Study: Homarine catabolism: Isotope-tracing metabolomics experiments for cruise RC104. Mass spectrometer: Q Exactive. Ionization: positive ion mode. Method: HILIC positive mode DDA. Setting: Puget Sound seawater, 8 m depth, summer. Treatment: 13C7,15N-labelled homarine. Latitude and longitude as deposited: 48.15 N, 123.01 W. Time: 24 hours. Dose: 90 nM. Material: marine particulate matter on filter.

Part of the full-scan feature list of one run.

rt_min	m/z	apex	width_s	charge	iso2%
8.18	194.0223	1.6e4	31	-	-
8.18	245.9718	1.0e4	13	-	-
8.18	234.0146	9.7e3	9	-	-
8.18	172.1525	9.4e3	18	-	-
8.18	176.1432	8.7e3	8	-	-
8.18	257.1493	7.7e3	22	-	-
8.18	84.0450	7.7e3	13	-	-
8.20	151.0554	2.3e4	15	-	-
8.20	258.1448	2.2e4	22	-	-
8.20	195.9957	1.5e4	25	-	-
8.20	177.0546	1.5e4	13	-	-
8.20	134.0965	1.3e4	33	-	-
8.20	87.0268	1.3e4	8	-	-
8.20	273.2534	1.3e4	43	-	-
8.20	371.3267	1.1e4	11	-	-
8.20	102.0376	1.1e4	11	-	-
8.22	148.0426	6.0e4	20	-	-
8.22	104.0532	5.0e4	17	-	-
8.22	161.1002	2.0e4	19	-	-
8.22	175.1230	1.7e4	73	-	-
8.22	372.1512	1.3e4	13	-	-
8.22	94.0530	9.4e3	29	-	-
8.25	162.1123	3.0e4	5	-	-
8.25	166.0499	2.0e4	69	-	-
8.25	88.1126	1.5e4	55	-	-
8.25	145.0971	1.5e4	106	-	-
8.25	114.0552	7.0e3	7	-	-
8.27	116.1073	1.1e4	16	-	-
8.27	324.2168	8.9e3	16	-	-
8.27	89.0796	7.9e3	11	-	-
8.29	213.0935	1.3e4	15	-	-
8.29	245.1495	9.0e3	11	-	-
8.29	258.1563	8.5e3	12	-	-
8.29	166.0533	8.3e3	10	-	-
8.29	106.0752	7.0e3	8	-	-
8.31	186.0890	1.8e4	21	-	-
8.34	148.9934	1.4e4	41	-	-
8.34	98.0605	8.0e3	22	-	-
8.34	210.9623	7.8e3	16	-	-
8.36	141.0311	7.7e4	29	-	-
8.36	133.0761	1.4e4	26	-	-
8.38	164.0566	2.8e4	11	-	-
8.38	137.6366	2.5e4	10	-	-
8.38	138.4751	2.3e4	10	-	-
8.38	138.0847	1.6e4	17	-	-
8.38	110.0604	1.5e4	42	-	-
8.38	143.0107	1.1e4	21	-	-
8.38	137.1074	9.8e3	14	-	-
8.38	392.2873	8.4e3	23	-	-
8.38	114.0664	8.1e3	14	-	-
8.40	139.0520	6.6e4	18	-	-
8.40	132.0809	1.1e4	19	-	-
8.40	141.9546	7.8e3	10	-	-
8.40	275.1751	7.1e3	9	-	-
8.43	101.0827	6.3e4	20	-	-
8.43	107.0706	1.5e4	96	-	-
8.43	215.0887	1.2e4	12	-	-
8.43	242.2225	1.2e4	70	-	-
8.43	146.0600	1.2e4	21	-	-
8.43	92.0499	1.1e4	10	-	-
8.43	201.0250	1.1e4	14	-	-
8.43	150.0266	7.2e3	18	-	-
8.45	196.1081	2.6e4	17	-	-
8.45	158.0811	2.1e4	16	-	-
8.45	160.1081	1.5e4	23	-	-
8.45	234.1852	1.4e4	125	-	-
8.45	93.0577	1.1e4	19	-	-
8.45	176.1434	6.8e3	15	-	-
8.47	184.8889	1.2e4	31	-	-
8.47	249.0609	1.0e4	23	-	-
8.50	174.1237	1.5e4	19	-	-
8.50	172.0968	1.4e4	25	-	-
8.50	290.0344	9.1e3	8	-	-
8.50	244.2634	8.8e3	11	-	-
8.50	521.3582	8.4e3	22	-	-
8.50	163.0753	7.6e3	18	-	-
8.52	271.1286	9.8e3	15	-	-
8.52	352.2591	7.5e3	22	-	-
8.52	312.2294	6.7e3	29	-	-
8.55	159.0917	7.4e4	24	-	-
8.55	208.1002	1.6e4	26	-	-
8.55	396.3945	1.3e4	83	-	-
8.55	324.2167	1.2e4	20	-	-
8.55	195.1229	1.1e4	10	-	-
8.55	117.1389	9.9e3	24	-	-
8.55	201.2073	9.6e3	21	-	-
8.55	247.9066	9.6e3	11	-	-
8.55	188.0270	9.2e3	22	-	-
8.55	102.0666	8.1e3	21	-	-
8.55	181.1627	7.7e3	11	-	-
8.55	186.1853	6.8e3	18	-	-
8.57	160.1332	1.5e4	28	-	-
8.57	286.2123	1.3e4	99	-	-
8.57	213.0942	1.2e4	18	-	-
8.57	182.0673	1.0e4	19	-	-
8.57	84.0450	1.0e4	26	-	-
8.57	139.9878	9.3e3	12	-	-
8.57	273.1265	7.5e3	11	-	-
8.57	169.1699	6.8e3	18	-	-
8.59	78.9563	3.1e4	41	-	-
